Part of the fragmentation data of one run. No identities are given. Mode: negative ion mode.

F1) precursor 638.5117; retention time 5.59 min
Mass;Abund (%)
358.7562;83
360.7510;100
422.6667;58
440.6808;99

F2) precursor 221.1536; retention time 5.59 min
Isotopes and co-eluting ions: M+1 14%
Mass;Abund (%)
221.1523;100

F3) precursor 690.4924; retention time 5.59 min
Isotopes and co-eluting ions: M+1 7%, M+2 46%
Mass;Abund (%)
126.9052;100
216.8328;8
278.8310;5
280.8295;5
321.8307;4
358.7568;5
360.7496;22
362.7534;33
363.7518;5
364.7476;8
424.6687;8
442.1255;5
442.6754;7
444.6726;8

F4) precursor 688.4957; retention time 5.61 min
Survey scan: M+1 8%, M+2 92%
Mass;Abund (%)
126.9045;100
280.8242;4
358.7582;7
360.7537;30
362.7507;20
442.6767;8

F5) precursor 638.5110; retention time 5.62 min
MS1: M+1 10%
Mass;Abund (%)
278.8282;60
280.8274;50
342.7406;94
358.7554;100
360.7568;48
362.7514;52
420.6707;40
438.6835;42
440.6734;49

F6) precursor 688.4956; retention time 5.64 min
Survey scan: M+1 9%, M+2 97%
Mass;Abund (%)
126.9047;100
358.7582;15
360.7534;34
362.7530;26
424.6701;4
440.6811;10
442.6790;12

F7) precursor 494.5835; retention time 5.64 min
Mass;Abund (%)
126.9034;9
150.0098;7
238.8356;15
240.8335;75
242.8303;27
248.7535;12
250.7547;81
252.7519;100
254.7438;8
254.7540;16

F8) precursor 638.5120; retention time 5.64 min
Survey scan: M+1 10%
Mass;Abund (%)
280.8338;39
358.7590;100
360.7533;81
440.6762;41

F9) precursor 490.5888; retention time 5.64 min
Mass;Abund (%)
238.8347;43
240.8341;61
248.7566;26
250.7536;100
252.7462;14
252.7547;7

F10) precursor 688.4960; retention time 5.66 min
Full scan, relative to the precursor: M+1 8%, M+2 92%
Mass;Abund (%)
126.9048;100
280.8304;8
358.7552;7
360.7552;35
362.7514;21
440.6809;8
442.6791;9

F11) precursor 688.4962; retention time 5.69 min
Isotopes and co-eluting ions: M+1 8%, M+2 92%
Mass;Abund (%)
126.9051;100
278.8298;7
280.8281;7
358.7551;12
360.7556;37
362.7542;19
364.7555;6
424.6639;6
440.6714;7
442.6801;16

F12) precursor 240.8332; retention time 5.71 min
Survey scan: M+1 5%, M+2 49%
Mass;Abund (%)
204.0634;100

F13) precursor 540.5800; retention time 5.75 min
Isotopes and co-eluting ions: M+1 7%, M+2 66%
Mass;Abund (%)
126.9050;100

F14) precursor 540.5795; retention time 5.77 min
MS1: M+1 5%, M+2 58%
Mass;Abund (%)
126.9047;100

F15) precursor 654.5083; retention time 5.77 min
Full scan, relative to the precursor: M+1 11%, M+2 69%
Mass;Abund (%)
362.7451;100
574.4995;93

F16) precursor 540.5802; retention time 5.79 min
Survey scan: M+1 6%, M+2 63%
Mass;Abund (%)
126.9054;100

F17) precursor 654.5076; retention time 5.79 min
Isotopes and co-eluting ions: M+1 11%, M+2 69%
Mass;Abund (%)
240.8306;72
268.8486;57
360.7568;67
442.6786;65
444.6815;100

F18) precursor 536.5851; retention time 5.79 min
Mass;Abund (%)
126.9031;100

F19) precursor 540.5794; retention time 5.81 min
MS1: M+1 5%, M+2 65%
Mass;Abund (%)
126.9049;100

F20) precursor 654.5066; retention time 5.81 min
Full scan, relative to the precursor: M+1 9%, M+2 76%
Mass;Abund (%)
126.9052;51
360.7528;100

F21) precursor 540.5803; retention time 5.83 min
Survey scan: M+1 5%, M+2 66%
Mass;Abund (%)
126.9046;100

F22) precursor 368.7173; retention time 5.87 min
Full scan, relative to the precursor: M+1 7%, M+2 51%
Mass;Abund (%)
253.7539;100

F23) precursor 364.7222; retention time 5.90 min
Mass;Abund (%)
203.0153;70
250.7538;100

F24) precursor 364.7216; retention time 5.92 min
Mass;Abund (%)
250.7528;100

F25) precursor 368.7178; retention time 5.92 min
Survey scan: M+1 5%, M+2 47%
Mass;Abund (%)
126.9046;100

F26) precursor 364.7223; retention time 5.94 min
Mass;Abund (%)
282.8589;100

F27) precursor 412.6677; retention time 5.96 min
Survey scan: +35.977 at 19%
Mass;Abund (%)
183.0770;100

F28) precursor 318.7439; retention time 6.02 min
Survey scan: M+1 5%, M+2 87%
Mass;Abund (%)
235.0965;100

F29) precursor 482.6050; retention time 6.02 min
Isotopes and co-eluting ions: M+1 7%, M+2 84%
Mass;Abund (%)
250.7538;100
395.3140;46

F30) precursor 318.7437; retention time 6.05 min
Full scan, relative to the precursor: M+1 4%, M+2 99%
Mass;Abund (%)
112.9898;100

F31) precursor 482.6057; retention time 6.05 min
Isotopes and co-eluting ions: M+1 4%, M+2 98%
Mass;Abund (%)
162.8545;39
208.8020;44
244.8411;40
250.7550;100
252.7504;52

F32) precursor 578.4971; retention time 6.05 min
Mass;Abund (%)
108.0575;4
252.7521;83
254.7495;100
322.7408;6

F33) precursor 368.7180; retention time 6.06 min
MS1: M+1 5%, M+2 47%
Mass;Abund (%)
209.1578;100

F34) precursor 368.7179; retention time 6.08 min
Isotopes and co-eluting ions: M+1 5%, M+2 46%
Mass;Abund (%)
209.1563;100

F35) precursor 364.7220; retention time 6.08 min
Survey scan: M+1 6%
Mass;Abund (%)
250.7575;100

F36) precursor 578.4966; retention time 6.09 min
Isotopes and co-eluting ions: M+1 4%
Mass;Abund (%)
242.8327;5
252.7521;59
254.7496;100
322.7381;9

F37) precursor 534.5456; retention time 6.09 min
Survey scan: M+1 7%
Mass;Abund (%)
161.8326;34
208.8044;21
210.7981;79
252.7511;50
254.7495;100
288.7874;25
290.7880;65
370.7189;20
372.7170;22

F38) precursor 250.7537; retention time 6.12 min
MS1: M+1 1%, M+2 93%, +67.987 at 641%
Mass;Abund (%)
250.1419;100

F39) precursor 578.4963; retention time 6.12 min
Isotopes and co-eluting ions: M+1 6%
Mass;Abund (%)
252.7512;61
254.7496;100
322.7400;8

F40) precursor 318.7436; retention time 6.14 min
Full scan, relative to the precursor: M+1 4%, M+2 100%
Mass;Abund (%)
118.9972;100
250.7546;57

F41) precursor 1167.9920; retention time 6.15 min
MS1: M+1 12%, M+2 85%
Mass;Abund (%)
250.7520;6
318.7424;16
320.7394;10
568.5038;10
570.5049;77
572.5026;100
574.4998;54
576.4968;11
672.4124;11
674.4097;28
676.4077;32
678.4095;9
1165.9924;23
1167.9929;35

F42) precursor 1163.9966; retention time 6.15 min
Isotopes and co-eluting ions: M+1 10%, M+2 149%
Mass;Abund (%)
180.8264;8
316.7468;10
318.7441;16
566.5078;10
568.5050;59
570.5048;100
572.5019;85
574.4972;13
670.4141;9
672.4142;26
674.4132;29
676.4061;11
1161.9968;11
1163.9984;30

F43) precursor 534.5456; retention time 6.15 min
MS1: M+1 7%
Mass;Abund (%)
143.0620;5
208.8016;92
210.7995;100
240.7428;4
252.7521;46
254.7497;86
276.7947;13
278.7875;9
288.7959;4

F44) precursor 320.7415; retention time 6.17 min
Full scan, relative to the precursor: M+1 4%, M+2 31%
Mass;Abund (%)
254.7460;100

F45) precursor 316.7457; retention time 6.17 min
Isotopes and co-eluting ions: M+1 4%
Mass;Abund (%)
250.7595;100

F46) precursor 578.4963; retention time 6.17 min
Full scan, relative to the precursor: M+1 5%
Mass;Abund (%)
242.8311;4
252.7519;56
254.7498;100
322.7397;7

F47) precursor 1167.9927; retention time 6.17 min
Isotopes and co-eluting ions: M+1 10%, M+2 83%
Mass;Abund (%)
250.7523;6
318.7425;17
320.7416;13
568.5054;13
570.5042;68
572.5025;100
574.5007;56
576.4984;12
672.4116;8
674.4106;28
676.4098;25
678.4064;10
1165.9927;16
1167.9901;34

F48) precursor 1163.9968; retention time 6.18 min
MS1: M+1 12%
Mass;Abund (%)
250.7547;8
316.7468;12
318.7430;19
566.5100;8
568.5060;50
570.5051;100
572.5033;77
574.5015;20
670.4138;11
672.4116;29
674.4114;27
676.4057;9
1161.9967;9
1163.9972;36

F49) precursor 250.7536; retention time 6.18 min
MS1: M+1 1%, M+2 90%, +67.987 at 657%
Mass;Abund (%)
251.1317;100

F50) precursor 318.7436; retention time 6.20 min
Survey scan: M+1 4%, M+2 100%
Mass;Abund (%)
180.8399;59
238.8894;98
250.7483;100

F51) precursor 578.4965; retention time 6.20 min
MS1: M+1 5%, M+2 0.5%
Mass;Abund (%)
242.8308;5
252.7515;52
254.7497;100
322.7398;6

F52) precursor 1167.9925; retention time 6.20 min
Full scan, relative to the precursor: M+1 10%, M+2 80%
Mass;Abund (%)
250.7532;6
318.7434;17
320.7425;13
568.5072;15
570.5048;68
572.5022;100
574.5001;73
576.4989;11
672.4121;13
674.4091;30
676.4085;21
678.4056;9
1165.9929;22
1167.9922;32

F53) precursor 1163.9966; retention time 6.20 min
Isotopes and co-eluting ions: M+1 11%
Mass;Abund (%)
250.7534;6
318.7444;17
320.7406;6
566.5080;7
568.5059;52
570.5043;100
572.5019;68
574.5012;20
670.4168;10
672.4126;25
674.4111;25
676.4103;7
1162.0012;11
1163.9980;28

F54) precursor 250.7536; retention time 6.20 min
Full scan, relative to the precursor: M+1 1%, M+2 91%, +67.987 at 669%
Mass;Abund (%)
194.6809;100

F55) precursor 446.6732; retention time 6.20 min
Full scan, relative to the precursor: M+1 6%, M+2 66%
Mass;Abund (%)
112.9886;98
252.7553;100
302.7490;100
357.3121;93

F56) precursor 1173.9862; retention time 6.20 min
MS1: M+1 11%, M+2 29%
Mass;Abund (%)
252.7517;9
318.7451;11
320.7434;18
322.7383;16
572.5017;28
574.5003;100
575.5046;10
576.4979;70
578.4942;12
676.4001;10
678.4070;23
680.4068;18
1171.9862;37
1173.9882;18

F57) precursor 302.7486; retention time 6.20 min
Mass;Abund (%)
250.7537;100

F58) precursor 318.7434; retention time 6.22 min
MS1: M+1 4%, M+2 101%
Mass;Abund (%)
198.7966;69
249.7659;44
252.7522;100

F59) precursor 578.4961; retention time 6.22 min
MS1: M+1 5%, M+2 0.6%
Mass;Abund (%)
242.8313;5
252.7515;58
254.7496;100
322.7398;7

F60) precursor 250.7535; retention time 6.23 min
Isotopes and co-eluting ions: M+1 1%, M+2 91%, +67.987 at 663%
Mass;Abund (%)
251.1340;100

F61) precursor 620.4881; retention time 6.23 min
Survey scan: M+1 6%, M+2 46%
Mass;Abund (%)
126.9048;48
240.8323;10
242.8319;5
248.7563;6
250.7544;45
252.7515;100
254.7500;13
296.7431;14
298.7396;57
300.7392;30
318.7451;5
320.7414;17
366.7290;10

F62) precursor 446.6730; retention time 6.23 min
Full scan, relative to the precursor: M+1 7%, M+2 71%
Mass;Abund (%)
302.7464;100
304.7484;74

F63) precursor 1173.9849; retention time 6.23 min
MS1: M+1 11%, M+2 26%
Mass;Abund (%)
252.7525;9
320.7412;18
322.7402;15
570.5021;13
572.5025;47
574.5001;100
575.5016;11
576.5011;82
578.4929;19
676.4061;17
678.4017;30
680.4080;9
1171.9890;26
1173.9852;30

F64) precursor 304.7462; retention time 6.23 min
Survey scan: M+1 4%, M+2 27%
Mass;Abund (%)
252.7504;100

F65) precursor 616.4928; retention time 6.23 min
Mass;Abund (%)
126.9054;38
238.8350;10
240.8317;6
248.7555;33
250.7529;100
252.7527;37
286.8221;4
296.7421;36
298.7410;48
300.7387;10
318.7320;5
318.7443;13
320.7434;6

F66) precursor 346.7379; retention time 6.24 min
Mass;Abund (%)
142.9157;100

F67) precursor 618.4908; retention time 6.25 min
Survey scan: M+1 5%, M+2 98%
Mass;Abund (%)
126.9049;69
238.8347;10
240.8333;19
248.7551;23
250.7539;100
252.7522;89
254.7496;6
296.7426;44
298.7396;87
300.7388;22
318.7432;18
320.7394;13

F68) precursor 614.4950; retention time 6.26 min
Mass;Abund (%)
126.9053;60
238.8343;21
248.7562;100
250.7545;82
286.8189;6
296.7422;54
298.7381;35
316.7466;11
318.7447;18
364.7275;5
466.0669;5

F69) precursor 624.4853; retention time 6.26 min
Mass;Abund (%)
126.9054;59
240.8314;7
242.8295;13
252.7527;63
254.7503;74
288.8192;5
298.7389;26
300.7392;100
320.7433;11
322.7400;11
368.7261;4
400.7260;4

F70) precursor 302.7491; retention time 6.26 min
Mass;Abund (%)
250.7522;100
250.7600;59

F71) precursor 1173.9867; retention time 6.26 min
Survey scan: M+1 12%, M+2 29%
Mass;Abund (%)
252.7535;9
318.7480;7
320.7421;19
322.7427;10
572.5005;36
574.5000;100
575.5042;7
576.4981;71
578.4971;10
676.4080;14
678.4063;15
680.4011;11
1171.9840;28
1173.9814;19

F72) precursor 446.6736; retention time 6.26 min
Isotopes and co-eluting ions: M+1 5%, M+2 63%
Mass;Abund (%)
126.9054;100

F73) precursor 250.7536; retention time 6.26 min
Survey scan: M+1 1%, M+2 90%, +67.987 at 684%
Mass;Abund (%)
251.1385;100

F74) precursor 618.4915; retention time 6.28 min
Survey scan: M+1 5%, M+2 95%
Mass;Abund (%)
126.9051;65
238.8354;6
240.8331;11
248.7564;25
250.7536;100
252.7524;80
254.7506;7
296.7424;40
298.7398;91
300.7380;22
316.7467;4
318.7433;16
320.7409;11
366.7287;5

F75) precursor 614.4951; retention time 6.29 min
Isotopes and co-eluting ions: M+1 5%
Mass;Abund (%)
126.9050;44
238.8368;5
248.7557;100
250.7536;75
296.7417;58
298.7399;45
316.7459;22
318.7427;12
444.2826;5

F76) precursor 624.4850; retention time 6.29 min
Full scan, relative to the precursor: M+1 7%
Mass;Abund (%)
126.9051;62
242.8315;21
252.7518;81
254.7491;100
254.7727;5
286.7417;5
298.7410;50
300.7383;89
320.7406;21
322.7409;29
366.7269;6
368.7240;6

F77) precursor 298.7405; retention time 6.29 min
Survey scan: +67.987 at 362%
Mass;Abund (%)
126.9064;100
248.7581;85

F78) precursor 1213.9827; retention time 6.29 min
Mass;Abund (%)
180.8259;25
320.7409;48
570.5042;96
572.5060;100
574.5063;32
614.4973;31
616.4944;35
618.4907;100
620.4938;49
672.4091;49
674.4033;31
676.4062;89
1211.9832;41
1213.9841;58

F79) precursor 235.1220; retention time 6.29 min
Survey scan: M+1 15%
Mass;Abund (%)
217.1063;100

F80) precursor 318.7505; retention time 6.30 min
Mass;Abund (%)
238.8908;100
250.7542;81

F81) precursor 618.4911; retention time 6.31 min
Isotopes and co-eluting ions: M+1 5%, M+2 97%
Mass;Abund (%)
126.9050;47
240.8327;11
248.7556;20
250.7539;100
252.7520;68
254.7493;7
296.7426;25
298.7399;67
300.7378;14
318.7437;15
320.7417;12

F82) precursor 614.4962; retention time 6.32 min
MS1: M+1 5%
Mass;Abund (%)
126.9059;52
238.8345;16
240.8340;15
248.7556;100
250.7539;67
296.7423;58
298.7389;42
316.7470;16
318.7431;13
430.0703;6

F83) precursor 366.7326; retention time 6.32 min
Mass;Abund (%)
126.9053;100

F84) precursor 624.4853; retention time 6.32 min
Mass;Abund (%)
126.9041;49
252.7517;68
254.7495;100
288.7378;8
288.8214;9
298.7384;30
300.7394;67
320.7417;10
322.7364;7
494.8015;8

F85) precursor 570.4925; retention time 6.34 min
Mass;Abund (%)
238.8352;8
240.8333;10
248.7559;34
250.7540;100
252.7520;55
254.7499;5
316.7461;24
318.7440;70
320.7417;42
322.7399;4

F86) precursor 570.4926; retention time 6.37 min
Mass;Abund (%)
238.8349;6
240.8334;12
248.7559;33
250.7538;100
252.7518;57
254.7497;6
316.7459;24
318.7441;77
320.7418;42

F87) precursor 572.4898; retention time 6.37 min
Mass;Abund (%)
238.8351;5
240.8333;14
242.8311;6
248.7560;19
250.7539;100
252.7518;98
254.7497;19
316.7462;13
318.7438;69
320.7418;74
322.7398;13
570.5056;7

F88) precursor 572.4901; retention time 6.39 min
Mass;Abund (%)
238.8354;4
240.8330;14
242.8304;6
248.7560;20
250.7538;100
252.7518;92
254.7498;16
316.7460;13
318.7440;69
320.7419;73
322.7399;13
570.5047;7

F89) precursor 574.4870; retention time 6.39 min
Mass;Abund (%)
240.8333;11
242.8314;7
248.7560;5
250.7540;57
252.7520;100
254.7497;32
318.7441;41
320.7420;72
322.7401;23
572.5037;9

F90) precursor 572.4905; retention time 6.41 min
Mass;Abund (%)
238.8357;6
240.8331;13
242.8310;5
248.7560;19
250.7537;100
252.7515;92
254.7497;18
316.7458;12
318.7438;67
320.7416;68
322.7397;14
570.5036;7

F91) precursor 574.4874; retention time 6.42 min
Mass;Abund (%)
240.8329;9
242.8309;7
248.7556;5
250.7536;65
252.7517;100
254.7498;31
316.7447;4
318.7435;42
320.7414;71
322.7394;24
572.5021;10

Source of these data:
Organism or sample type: Asparagopsis taxiformis
Acquired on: Bruker timsTOF
Study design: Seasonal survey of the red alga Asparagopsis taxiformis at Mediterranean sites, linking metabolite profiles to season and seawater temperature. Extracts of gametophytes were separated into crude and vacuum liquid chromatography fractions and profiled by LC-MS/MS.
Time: Summer
Extract: crude extract
Sampling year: 2021
Material: gametophyte thalli
Project: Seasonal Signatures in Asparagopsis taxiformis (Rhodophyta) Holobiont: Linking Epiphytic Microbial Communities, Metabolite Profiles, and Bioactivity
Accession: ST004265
